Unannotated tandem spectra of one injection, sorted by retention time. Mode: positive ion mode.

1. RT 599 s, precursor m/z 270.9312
107.103	37
135.004	100
180.110	3
182.100	22
232.921	17

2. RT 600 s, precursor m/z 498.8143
115.135	13
135.000	19
137.007	16
158.024	20
226.865	31
226.950	60
227.958	22
228.962	24
231.087	22
263.746	24
264.273	16
265.962	16
270.981	22
292.946	17
294.932	16
302.967	24
336.924	18
337.038	18
362.922	100
362.959	16
363.025	26
363.936	42
388.855	20
389.197	17
399.194	15
409.926	16
417.883	20
428.338	17
430.916	27
432.927	14
458.957	16
463.256	17
496.278	14
496.309	18
497.205	23
497.245	18

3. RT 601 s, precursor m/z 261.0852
165.015	67
198.896	82
259.071	74
259.097	100

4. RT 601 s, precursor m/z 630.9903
119.116	77
135.000	94
200.973	70
220.934	62
227.952	87
287.978	49
288.931	79
340.247	81
430.918	47
447.897	79
492.893	83
498.899	79
509.400	43
560.914	83
566.898	83
608.728	100
609.053	85
627.321	38
627.465	40
628.438	68
628.483	51
628.727	51
629.246	49

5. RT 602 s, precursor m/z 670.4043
164.923	100
205.156	33
265.962	41
309.274	48
311.304	32
315.196	38
463.197	49
467.370	47
568.330	36
583.163	31
595.386	37
600.423	67
602.815	47
604.531	40
614.037	45
628.054	48
632.346	41
634.018	64
666.569	30
667.386	48
667.602	31
667.746	51
667.931	33
668.456	37
668.811	61
668.873	31

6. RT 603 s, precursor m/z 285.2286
103.081	95
123.122	100
125.102	80
133.039	80
135.125	55
136.919	43
138.986	93
139.115	43
140.112	55
142.972	78
145.124	83
159.007	53
159.145	97
163.149	68
164.155	63
167.144	75
171.831	55
175.161	90
178.971	87
194.873	58
202.995	85
210.046	78
215.057	67
216.015	70
223.214	72
226.069	65
243.234	57
244.881	50
247.242	83
248.250	73
254.991	47
263.983	95
268.262	50
271.155	67
283.105	48
283.292	85

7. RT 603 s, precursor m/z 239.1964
97.106	31
109.102	22
111.082	20
125.042	38
131.011	41
133.000	38
136.998	43
141.131	37
145.014	39
156.936	32
156.995	36
158.994	30
171.117	32
183.103	27
184.239	41
196.925	11
198.958	29
199.014	29
211.123	24
219.215	23
237.185	39
237.223	100

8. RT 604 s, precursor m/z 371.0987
210.121	16
324.326	22
326.317	12
329.253	12
368.357	16
368.434	28
368.754	7
368.957	7
369.152	14
369.221	11
369.297	14
369.380	100
369.414	18
369.436	18

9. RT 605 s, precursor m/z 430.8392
139.145	22
158.969	19
226.954	100
237.120	3
242.133	13
260.885	29
270.984	19
296.096	23
309.288	24
319.141	10
343.817	19
428.368	22
429.336	22

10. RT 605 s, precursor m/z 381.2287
107.962	43
176.070	100
199.964	53
226.953	53
243.948	40
310.943	70
338.335	100
364.665	91
378.324	66
379.157	43
379.192	70
379.281	72

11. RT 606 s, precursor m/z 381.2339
107.975	96
108.086	67
119.897	91
213.062	65
213.199	100
247.019	56
324.196	50
378.332	44
379.188	67
379.338	96

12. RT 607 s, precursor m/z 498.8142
135.991	32
145.991	17
158.968	28
213.012	29
226.954	100
227.213	21
227.946	38
245.923	7
294.950	33
318.857	22
327.198	7
348.694	4
362.926	24
362.975	9
365.832	17
401.995	19
432.063	23
459.252	22
463.274	32
467.107	25
496.292	28
496.443	35
497.201	20

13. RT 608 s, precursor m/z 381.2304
176.065	98
207.062	100
215.056	80
243.945	63
311.142	65
312.974	75
319.177	65
337.846	67
379.265	71
379.351	67

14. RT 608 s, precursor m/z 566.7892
156.972	26
200.933	15
226.935	100
244.094	23
256.942	20
294.915	24
295.950	18
362.892	69
363.896	23
365.318	10
369.165	28
412.895	18
416.022	11
421.181	18
430.879	51
433.880	15
435.133	22
437.736	17
498.872	21
521.277	23
525.379	10
529.273	28
534.289	9
544.212	23
544.760	24
556.613	11
558.794	11
559.579	16
560.145	15
563.820	9
563.984	17
564.288	9
564.406	14
564.973	17
565.212	18
565.253	13

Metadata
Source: Homo sapiens
Acquired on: maXis
Study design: Skin swabs from many body sites of two healthy volunteers were analysed by LC-MS/MS to map the molecular composition of the skin surface in 3D. Beauty products used by the subjects and blanks are also included.
Method: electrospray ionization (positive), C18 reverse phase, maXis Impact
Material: skin swab
Clinical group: healthy
Extract: ethanol-water (1:1)
Dataset: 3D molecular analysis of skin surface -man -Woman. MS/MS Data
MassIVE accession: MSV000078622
